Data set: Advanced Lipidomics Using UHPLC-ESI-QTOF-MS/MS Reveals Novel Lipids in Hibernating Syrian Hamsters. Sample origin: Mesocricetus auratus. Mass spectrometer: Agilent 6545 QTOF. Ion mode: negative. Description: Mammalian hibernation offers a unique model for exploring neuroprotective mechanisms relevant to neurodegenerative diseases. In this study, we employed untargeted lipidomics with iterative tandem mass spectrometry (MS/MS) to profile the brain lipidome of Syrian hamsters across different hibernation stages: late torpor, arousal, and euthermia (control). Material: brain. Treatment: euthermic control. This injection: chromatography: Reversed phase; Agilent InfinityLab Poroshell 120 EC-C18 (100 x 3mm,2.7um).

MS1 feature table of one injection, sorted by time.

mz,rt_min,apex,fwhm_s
383.351,17.04,8.0e2,20
482.297,17.05,8.7e2,13
446.962,17.07,1.0e3,28
648.995,17.08,8.0e2,18
446.978,17.08,7.7e2,6
828.978,17.08,7.3e2,55
633.017,17.10,3.0e3,312
734.962,17.10,9.3e2,129
139.005,17.11,8.2e2,88
552.029,17.11,7.3e2,10
776.962,17.12,1.0e3,291
914.945,17.13,8.2e2,96
299.257,17.14,1.2e3,87
180.015,17.14,9.0e2,37
676.996,17.14,8.9e2,76
110.975,17.17,7.5e2,24
565.024,17.22,2.6e3,334
118.969,17.23,2.0e3,201
426.365,17.23,7.7e2,135
820.908,17.23,8.9e2,212
364.956,17.25,7.5e2,30
591.021,17.27,9.4e2,32
200.946,17.27,9.2e2,57
362.980,17.28,1.8e3,298
488.969,17.29,9.8e2,193
778.591,17.31,9.2e2,105
387.217,17.31,7.4e2,41
282.950,17.32,7.9e2,4
446.967,17.33,9.2e2,12
842.961,17.33,1.0e3,138
238.073,17.33,8.0e2,298
101.001,17.34,1.2e3,8
648.996,17.34,7.2e2,14
138.019,17.36,8.9e2,7
591.000,17.36,7.5e2,6
224.022,17.37,1.0e3,9
446.962,17.38,1.3e3,14
143.021,17.38,1.1e3,163
242.175,17.40,1.1e3,88
552.030,17.40,9.3e2,17
388.028,17.41,2.5e3,342
132.922,17.42,2.7e3,335
832.931,17.43,8.1e2,125
731.005,17.48,8.4e2,21
157.086,17.51,8.0e2,23
139.005,17.51,7.4e2,40
393.170,17.52,1.5e3,349
180.014,17.52,9.5e2,27
187.060,17.52,7.9e2,8
858.944,17.55,8.6e2,53
389.999,17.56,1.3e3,235
381.232,17.62,8.2e2,27
526.988,17.62,2.0e3,324
489.189,17.62,1.0e3,102
595.994,17.67,1.4e3,292
687.022,17.67,9.1e2,33
404.970,17.67,8.6e2,270
582.369,17.67,7.2e2,15
860.924,17.70,1.3e3,156
567.001,17.70,8.1e2,15
101.060,17.72,9.2e2,83
608.992,17.77,2.2e3,315
242.965,17.77,7.5e2,44
482.319,17.77,1.1e3,62
734.961,17.78,9.7e2,35
110.974,17.78,7.4e2,14
116.972,17.82,4.5e3,341
265.007,17.83,2.2e3,301
591.015,17.83,8.0e2,32
1004.026,17.84,1.1e3,149
288.994,17.84,7.9e2,106
816.959,17.86,1.8e3,300
418.325,17.86,7.6e2,23
790.944,17.87,8.8e2,51
255.196,17.92,8.6e2,5
118.040,17.92,8.0e2,17
844.950,17.93,1.5e3,196
429.013,17.94,5.9e3,334
813.007,17.95,1.7e3,312
880.996,17.95,1.6e3,293
896.985,17.95,1.3e3,298
804.935,17.95,9.4e2,117
221.003,17.95,8.3e2,8
842.963,17.95,8.2e2,25
551.022,17.96,5.0e3,328
757.020,17.96,5.0e3,299
856.973,17.96,2.3e3,259
938.988,17.96,1.7e3,173
839.025,17.96,1.4e3,5
898.962,17.96,1.3e3,294
773.001,17.96,1.3e3,160
882.980,17.96,1.2e3,177
1088.983,17.96,1.1e3,7
1128.993,17.96,9.6e2,6
1302.870,17.96,7.9e2,5
923.004,17.97,4.7e3,10
924.979,17.97,3.4e3,21
884.964,17.97,2.8e3,61
635.008,17.97,2.3e3,285
964.992,17.97,2.0e3,4
690.997,17.97,1.9e3,312
1046.995,17.97,1.7e3,4
187.096,17.97,1.6e3,89
900.942,17.97,1.5e3,284
1170.986,17.97,1.4e3,4
678.970,17.97,1.0e3,4
1006.980,17.97,9.6e2,6
1252.987,17.97,9.6e2,4
341.107,17.97,8.0e2,7
1022.953,17.97,7.6e2,163
183.004,17.97,3.0e3,309
759.000,17.97,1.7e3,165
512.990,17.97,1.0e3,7
596.968,17.97,9.4e2,2
554.978,17.97,9.4e2,4
348.983,17.97,8.6e2,6
139.022,17.97,8.6e2,4
760.973,17.97,8.5e2,2
472.975,17.97,8.1e2,12
636.981,17.97,7.6e2,2
1104.958,17.97,7.5e2,19
181.070,17.97,7.3e2,2
842.591,17.98,2.5e3,2
553.005,17.98,1.9e3,6
844.605,17.98,1.9e3,2
1039.925,17.98,1.7e3,6
117.019,17.98,1.4e3,9
870.621,17.98,1.2e3,2
430.987,17.98,1.2e3,7
390.891,17.98,1.0e3,3
101.002,17.98,1.0e3,5
145.050,17.98,8.0e2,16
594.992,17.98,8.0e2,6
184.897,17.99,4.0e3,2
123.969,17.99,3.3e3,4
492.969,17.99,3.2e3,4
1020.025,17.99,2.9e3,4
306.996,17.99,2.6e3,4
574.973,17.99,2.5e3,4
698.963,17.99,2.4e3,4
656.975,17.99,2.3e3,4
471.002,17.99,2.0e3,4
816.575,17.99,1.6e3,2
780.966,17.99,1.6e3,4
224.912,17.99,1.5e3,2
204.972,17.99,1.3e3,4
188.898,17.99,1.3e3,2
862.967,17.99,1.2e3,2
904.956,17.99,8.8e2,4
822.954,17.99,8.5e2,3
308.887,17.99,8.0e2,4
266.981,17.99,8.0e2,6
134.989,17.99,7.4e2,4
116.928,18.00,5.8e3,16
410.966,18.00,2.5e3,4
268.928,18.00,1.7e3,2
388.998,18.00,1.6e3,4
616.961,18.00,1.1e3,4
328.963,18.00,1.1e3,4
142.940,18.00,1.1e3,2
680.916,18.00,9.9e2,4
762.918,18.00,8.2e2,3
247.978,18.00,7.7e2,9
886.910,18.00,7.5e2,3
126.058,18.01,5.3e3,4
187.014,18.01,1.8e3,4
131.034,18.01,1.1e3,13
516.910,18.01,9.0e2,3
120.923,18.02,2.9e3,6
106.990,18.02,1.4e3,4
186.018,18.02,9.6e2,3
134.865,18.02,9.3e2,6
249.067,18.02,7.4e2,2
200.945,18.02,3.0e3,4
364.952,18.02,1.9e3,5
446.957,18.02,1.5e3,8
528.958,18.02,1.4e3,4
610.967,18.02,1.2e3,232
215.047,18.02,1.2e3,4
470.895,18.02,8.0e2,4
214.049,18.02,7.9e2,2
534.957,18.02,7.6e2,4
282.948,18.03,2.9e3,4
172.998,18.03,2.0e3,4
149.979,18.03,1.4e3,5
260.874,18.03,9.9e2,2
352.999,18.03,8.5e2,5
172.002,18.03,8.0e2,5
151.996,18.04,5.6e3,3
176.843,18.04,1.7e3,5
222.790,18.04,1.0e3,7
178.842,18.05,2.8e3,5
192.973,18.05,8.4e2,4
184.944,18.06,3.2e3,6
111.005,18.06,2.4e3,12
110.007,18.06,1.3e3,4
180.839,18.06,9.1e2,6
244.911,18.07,9.2e2,6
469.007,18.09,9.7e2,7
134.895,18.11,7.9e2,8
101.061,18.16,7.4e2,21
161.006,18.18,1.1e3,16
246.926,18.25,7.8e2,36
169.984,18.27,7.3e2,14
469.006,18.27,7.4e2,13
169.973,18.36,8.3e2,14
410.985,18.41,9.3e2,7
210.960,18.45,1.0e3,40
169.973,18.55,8.6e2,16
169.979,18.96,7.6e2,6
